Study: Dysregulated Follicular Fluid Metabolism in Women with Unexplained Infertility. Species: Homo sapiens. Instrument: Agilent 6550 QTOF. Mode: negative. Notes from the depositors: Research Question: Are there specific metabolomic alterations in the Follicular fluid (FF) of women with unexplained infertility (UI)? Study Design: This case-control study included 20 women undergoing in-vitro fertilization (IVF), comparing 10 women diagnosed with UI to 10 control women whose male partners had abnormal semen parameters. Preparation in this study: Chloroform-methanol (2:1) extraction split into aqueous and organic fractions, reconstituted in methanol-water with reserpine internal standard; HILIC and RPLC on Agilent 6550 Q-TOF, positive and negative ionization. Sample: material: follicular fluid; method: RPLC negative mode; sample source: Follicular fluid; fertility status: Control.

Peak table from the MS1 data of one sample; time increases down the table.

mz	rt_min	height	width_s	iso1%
443.976	1.82	5.8e2	14	-
408.978	1.82	4.6e2	17	-
312.812	1.82	4.5e2	13	-
228.836	1.86	1.5e3	40	-
156.949	1.86	1.0e3	45	-
174.917	1.86	9.5e2	55	-
228.981	1.86	8.1e2	10	-
143.879	1.86	6.7e2	31	-
350.981	1.86	5.3e2	14	-
197.000	1.86	5.2e2	8	-
284.992	1.86	4.3e2	13	-
198.999	1.86	4.3e2	16	-
474.902	1.86	4.1e2	8	-
172.875	1.88	1.8e3	20	-
177.839	1.88	8.0e2	40	-
166.919	1.88	6.6e2	19	-
187.093	1.88	6.1e2	18	-
371.035	1.88	4.3e2	16	-
118.026	1.90	7.8e2	104	-
186.862	1.90	7.6e2	16	-
162.996	1.90	7.4e2	20	-
154.954	1.90	7.0e2	18	-
256.813	1.90	5.7e2	21	-
210.895	1.90	5.4e2	7	-
504.991	1.90	4.9e2	20	-
152.973	1.90	3.7e2	11	-
234.045	1.90	3.6e2	12	-
402.990	1.90	3.5e2	15	-
210.945	1.94	6.5e2	20	-
340.998	1.94	5.6e2	23	-
193.002	1.94	5.1e2	8	-
198.921	1.94	4.7e2	16	-
302.093	1.98	1.8e3	19	-
300.983	1.98	7.1e2	16	-
160.911	1.98	6.9e2	35	-
407.982	1.98	5.3e2	11	-
298.989	1.98	5.0e2	20	-
281.242	1.98	4.7e2	18	-
130.083	1.98	4.3e2	9	-
502.187	1.98	3.9e2	8	-
354.055	2.00	7.7e2	20	-
230.949	2.00	7.1e2	15	-
261.808	2.00	6.6e2	75	-
521.021	2.00	4.9e2	11	-
467.934	2.00	4.8e2	11	-
202.993	2.00	4.5e2	15	-
465.940	2.00	3.7e2	11	-
247.971	2.00	3.5e2	22	-
292.065	2.01	3.3e3	20	13
143.861	2.01	5.1e2	29	-
320.077	2.01	4.3e2	21	-
114.930	2.01	4.2e2	22	-
352.019	2.01	3.7e2	10	-
350.025	2.05	7.2e2	12	-
185.868	2.05	4.6e2	18	-
267.992	2.05	4.3e2	21	-
180.835	2.05	4.1e2	15	-
494.184	2.07	9.0e2	16	-
217.023	2.07	7.9e2	63	-
169.829	2.07	3.1e2	15	-
222.837	2.08	9.9e2	29	-
202.020	2.08	6.8e2	40	-
264.985	2.08	6.6e2	20	-
165.833	2.08	5.4e2	31	-
334.985	2.08	4.5e2	19	-
555.121	2.08	4.4e2	8	-
374.987	2.08	4.2e2	18	-
228.838	2.13	1.1e3	28	-
152.975	2.13	8.7e2	16	-
404.941	2.13	6.3e2	37	-
206.857	2.13	4.9e2	20	-
358.039	2.13	3.9e2	8	-
260.781	2.15	8.4e2	92	-
326.748	2.15	4.7e2	8	-
288.791	2.15	4.1e2	26	-
438.965	2.15	3.5e2	7	-
242.981	2.16	7.9e2	14	-
240.985	2.16	6.7e2	17	-
331.003	2.16	6.1e2	8	-
266.982	2.16	5.9e2	26	-
224.990	2.16	4.9e2	9	-
232.981	2.16	4.8e2	20	-
238.882	2.16	4.3e2	5	-
357.021	2.18	2.0e3	14	-
283.256	2.18	1.1e3	66	-
220.980	2.18	4.3e2	22	-
144.043	2.20	1.1e3	42	-
232.923	2.20	7.2e2	8	-
216.987	2.20	6.9e2	16	-
316.870	2.20	6.5e2	64	-
142.945	2.20	6.0e2	78	-
230.951	2.20	5.9e2	23	-
171.015	2.20	5.6e2	57	-
142.989	2.20	4.2e2	7	-
263.841	2.20	4.1e2	18	-
279.850	2.20	3.9e2	35	-
272.900	2.20	3.4e2	5	-
463.995	2.20	3.4e2	16	-
394.018	2.20	3.2e2	12	-
268.908	2.20	2.9e2	12	-
243.026	2.21	1.6e3	104	23
213.012	2.21	1.3e3	12	-
186.868	2.21	8.6e2	35	-
172.877	2.21	7.6e2	9	-
339.004	2.21	6.4e2	7	-
292.980	2.21	5.1e2	6	-
441.976	2.21	3.7e2	11	-
256.950	2.21	3.5e2	19	-
194.923	2.21	3.2e2	11	-
330.913	2.25	1.4e3	23	-
154.942	2.25	1.1e3	10	-
200.915	2.25	7.7e2	44	-
173.837	2.25	5.5e2	48	-
424.057	2.25	5.3e2	10	-
162.993	2.25	5.1e2	16	-
282.975	2.25	4.3e2	14	-
196.872	2.25	4.0e2	13	-
324.752	2.25	3.8e2	16	-
299.037	2.25	3.6e2	25	-
157.010	2.25	3.4e2	7	-
220.840	2.27	1.4e3	61	-
207.830	2.27	1.3e3	61	-
312.914	2.27	8.8e2	65	-
265.843	2.27	5.3e2	64	-
194.983	2.27	4.7e2	38	-
326.982	2.27	4.3e2	9	-
190.887	2.27	4.0e2	18	-
392.989	2.27	3.3e2	19	-
116.045	2.29	1.5e3	27	-
218.927	2.29	7.2e2	29	-
346.884	2.29	6.0e2	42	-
211.994	2.29	5.1e2	25	-
182.984	2.29	4.8e2	18	-
356.000	2.29	3.0e2	10	-
202.990	2.29	3.0e2	17	-
213.016	2.34	2.1e3	96	-
116.032	2.34	1.4e3	30	-
262.777	2.34	1.1e3	46	-
132.882	2.34	1.0e3	46	-
264.775	2.34	8.1e2	90	-
186.997	2.34	7.0e2	13	-
200.912	2.34	6.0e2	9	-
134.913	2.34	3.2e2	8	-
133.062	2.35	5.7e2	38	-
196.939	2.35	3.8e2	25	-
181.892	2.35	3.6e2	24	-
278.902	2.35	3.4e2	12	-
175.015	2.35	3.3e2	16	-
156.950	2.37	1.4e3	113	-
184.945	2.37	9.0e2	151	-
141.865	2.37	6.9e2	23	-
284.988	2.37	4.6e2	15	-
142.988	2.37	4.2e2	6	-
310.876	2.37	3.6e2	9	-
213.013	2.39	1.6e3	12	-
208.837	2.39	6.1e2	29	-
246.921	2.39	5.7e2	25	-
148.945	2.39	5.0e2	90	-
216.910	2.39	4.6e2	23	-
498.166	2.39	2.8e2	19	-
276.987	2.40	5.5e2	13	-
540.967	2.40	3.8e2	16	-
222.839	2.44	9.8e2	19	-
160.912	2.44	5.6e2	30	-
262.986	2.44	4.6e2	10	-
130.920	2.44	4.3e2	14	-
306.932	2.44	4.0e2	6	-
379.055	2.44	3.5e2	17	-
169.996	2.44	2.8e2	10	-
423.053	2.46	1.6e3	15	-
266.796	2.46	1.1e3	9	-
208.930	2.46	8.8e2	36	-
406.896	2.46	6.7e2	23	-
280.934	2.46	6.4e2	46	-
350.984	2.46	6.1e2	17	-
226.991	2.46	5.4e2	16	-
292.979	2.46	4.7e2	27	-
178.045	2.46	3.4e2	16	-
322.732	2.46	3.3e2	19	-
281.245	2.46	3.2e2	9	-
204.019	2.46	2.9e2	10	-
350.073	2.48	9.1e2	39	-
180.984	2.48	8.9e2	10	-
286.986	2.48	6.3e2	8	-
188.050	2.48	5.9e2	28	-
273.025	2.48	5.3e2	9	-
261.804	2.48	5.1e2	14	-
198.948	2.48	5.1e2	20	-
324.984	2.48	4.4e2	22	-
436.979	2.48	4.1e2	10	-
140.913	2.53	1.1e3	24	-
314.877	2.53	1.0e3	14	-
156.947	2.53	9.1e2	8	-
254.935	2.53	5.7e2	29	-
316.995	2.53	5.0e2	11	-
278.985	2.53	3.6e2	10	-
464.895	2.53	2.9e2	11	-
264.772	2.54	6.4e2	14	-
162.996	2.54	5.2e2	21	-
168.986	2.54	5.1e2	31	-
209.828	2.54	4.7e2	39	-
281.062	2.54	4.0e2	18	-
112.902	2.54	3.8e2	23	-
278.902	2.54	3.5e2	13	-
145.058	2.56	6.9e2	8	-
110.904	2.56	6.6e2	133	-
238.889	2.56	4.2e2	17	-
173.833	2.56	4.0e2	15	-
214.853	2.56	3.9e2	15	-
202.910	2.56	3.7e2	19	-
208.927	2.58	7.1e2	6	-
249.026	2.58	5.5e2	18	-
131.886	2.58	3.6e2	8	-
268.907	2.58	3.5e2	12	-
216.985	2.59	7.4e2	42	-
247.036	2.59	4.9e2	18	-
365.039	2.59	4.5e2	12	-
126.900	2.59	4.4e2	24	-
267.991	2.59	3.1e2	18	-
168.945	2.63	7.3e2	68	-
172.876	2.63	6.8e2	17	-
143.862	2.63	5.7e2	23	-
246.924	2.63	5.4e2	12	-
129.889	2.63	5.0e2	47	-
232.979	2.63	4.7e2	9	-
200.994	2.63	4.3e2	12	-
132.914	2.63	3.4e2	6	-
255.226	2.65	1.2e3	45	-
236.850	2.65	6.6e2	18	-
247.093	2.65	6.0e2	24	-
298.040	2.65	5.5e2	23	-
178.990	2.65	4.6e2	18	-
332.912	2.65	4.0e2	27	-
256.763	2.65	3.8e2	11	-
202.955	2.65	3.4e2	8	-
404.938	2.65	3.2e2	8	-
253.821	2.67	9.0e2	64	-
311.008	2.67	6.6e2	30	-
210.944	2.67	6.4e2	28	-
165.834	2.67	4.8e2	24	-
405.006	2.67	4.6e2	11	-
222.994	2.67	4.5e2	9	-
276.985	2.67	4.4e2	8	-
342.980	2.67	4.1e2	12	-
331.915	2.67	4.0e2	18	-
286.870	2.67	3.4e2	6	-
263.007	2.68	5.8e2	13	-
314.912	2.68	5.8e2	20	-
190.010	2.68	4.3e2	13	-
250.897	2.68	4.2e2	9	-
202.823	2.68	4.0e2	12	-
333.004	2.68	3.9e2	9	-
172.922	2.73	1.1e3	108	-
234.925	2.73	9.6e2	64	-
222.838	2.73	9.3e2	47	-
202.021	2.73	7.3e2	12	-
279.848	2.73	3.5e2	12	-
172.953	2.74	1.0e3	153	-
208.898	2.74	5.7e2	83	-
192.926	2.74	5.7e2	44	-
258.994	2.74	4.9e2	15	-
172.988	2.74	3.9e2	27	-
229.048	2.76	1.4e3	65	-
130.988	2.76	9.1e2	30	-
254.981	2.76	8.0e2	72	-
177.838	2.76	7.7e2	26	-
238.993	2.76	6.8e2	52	-
298.044	2.76	4.2e2	26	-
328.986	2.76	3.5e2	9	-
141.881	2.78	9.4e2	8	-
159.842	2.78	6.8e2	8	-
228.838	2.78	6.6e2	38	-
318.976	2.78	6.3e2	12	-
182.946	2.78	6.2e2	19	-
336.059	2.78	6.1e2	19	-
246.921	2.78	5.4e2	84	-
146.021	2.78	4.9e2	34	-
111.004	2.78	4.7e2	27	-
236.989	2.78	4.6e2	6	-
169.829	2.78	4.0e2	32	-
286.987	2.78	3.6e2	11	-
128.993	2.78	3.5e2	30	-
180.835	2.78	3.4e2	30	-
220.979	2.79	6.4e2	26	-
266.978	2.79	5.1e2	19	-
252.986	2.79	4.6e2	29	-
194.980	2.79	3.9e2	13	-
297.988	2.79	3.8e2	18	-
281.241	2.79	3.8e2	16	-
354.993	2.83	1.2e3	50	-
192.984	2.83	1.1e3	83	-
376.980	2.83	5.1e2	28	-
152.972	2.83	4.7e2	6	-
268.981	2.83	4.6e2	17	-
198.996	2.83	4.5e2	14	-
296.940	2.83	3.4e2	8	-
348.978	2.85	6.5e2	12	-
188.051	2.85	6.3e2	37	-
187.867	2.85	5.4e2	41	-
249.027	2.85	4.9e2	18	-
372.998	2.85	3.7e2	16	-
268.901	2.85	3.0e2	15	-
144.062	2.87	1.4e3	147	-
215.027	2.87	1.2e3	9	-
138.916	2.87	1.1e3	104	-
170.830	2.87	8.9e2	27	-
201.094	2.87	7.4e2	18	-
263.845	2.87	6.3e2	49	-
176.898	2.87	5.7e2	32	-
266.983	2.87	5.5e2	17	-
173.838	2.87	5.3e2	36	-
192.881	2.87	5.1e2	81	-
142.988	2.87	4.6e2	40	-
317.826	2.87	4.4e2	26	-
210.996	2.88	5.2e2	8	-
222.997	2.88	3.5e2	17	-
314.875	2.93	1.2e3	86	-
180.983	2.93	1.0e3	30	-
170.982	2.93	6.7e2	16	-
228.955	2.93	5.6e2	17	-
291.001	2.93	4.4e2	18	-
283.257	2.97	1.1e3	103	-
198.948	2.97	9.4e2	29	-
228.985	2.97	6.4e2	10	-
406.894	2.97	5.8e2	23	-
272.900	2.97	4.9e2	19	-
308.989	2.97	4.6e2	20	-
182.982	2.97	4.3e2	12	-
196.979	2.97	4.1e2	16	-
351.001	2.97	3.4e2	11	-
270.902	2.98	9.8e2	93	-
311.004	2.98	4.7e2	12	-
209.000	2.98	3.1e2	12	-
246.005	2.98	2.5e2	13	-
141.886	3.00	1.5e3	388	-
262.010	3.00	7.4e2	20	-
210.895	3.00	6.8e2	136	-
158.916	3.00	6.2e2	117	-
135.891	3.00	5.2e2	43	-
268.986	3.00	3.7e2	11	-
112.037	3.00	3.7e2	12	-
130.060	3.00	3.3e2	10	-
259.809	3.04	3.6e3	273	-
178.836	3.04	6.8e2	23	-
152.976	3.04	5.4e2	20	-
252.894	3.04	3.8e2	17	-
196.939	3.04	3.4e2	12	-
348.882	3.04	3.2e2	33	-
136.888	3.06	1.1e3	73	-
103.916	3.06	1.0e3	110	-
356.985	3.06	6.7e2	40	-
316.873	3.06	6.5e2	49	-
357.033	3.06	5.0e2	7	-
326.980	3.06	4.7e2	25	-
350.980	3.06	4.7e2	23	-
272.788	3.06	4.4e2	22	-
483.008	3.06	4.1e2	18	-
279.852	3.06	4.0e2	20	-
169.994	3.06	3.1e2	25	-
108.899	3.06	2.9e2	8	-
300.986	3.07	7.0e2	40	-
154.988	3.07	6.1e2	35	-
410.957	3.07	5.6e2	7	-
206.985	3.07	5.5e2	12	-
276.985	3.07	5.4e2	21	-
268.977	3.07	5.2e2	12	-
306.930	3.07	4.7e2	15	-
340.999	3.07	4.5e2	13	-
116.047	3.13	6.7e2	10	-
216.987	3.13	6.7e2	17	-
160.910	3.13	5.7e2	25	-
374.984	3.13	3.7e2	15	-
126.899	3.13	3.7e2	32	-
144.987	3.13	3.5e2	28	-
132.987	3.13	3.4e2	12	-
314.875	3.14	1.2e3	66	-
255.225	3.14	1.1e3	17	-
150.857	3.14	8.6e2	106	-
192.927	3.14	7.0e2	76	-
132.917	3.14	7.0e2	12	-
315.827	3.14	5.8e2	45	-
210.896	3.14	5.5e2	24	-
264.984	3.14	5.3e2	26	-
236.854	3.14	4.8e2	17	-
194.900	3.14	4.8e2	19	-
328.750	3.14	4.0e2	4	-
174.996	3.14	3.5e2	18	-
157.082	3.14	3.1e2	19	-
247.093	3.14	2.9e2	16	-
134.863	3.16	1.8e3	82	-
141.865	3.16	7.1e2	17	-
254.983	3.16	7.0e2	12	-
277.005	3.16	3.8e2	13	-
470.907	3.16	2.5e2	8	-
346.981	3.18	9.2e2	25	-
250.897	3.18	5.5e2	23	-
131.886	3.18	4.5e2	88	-
268.905	3.18	4.2e2	12	-
271.008	3.18	3.8e2	20	-
158.977	3.18	3.8e2	9	-
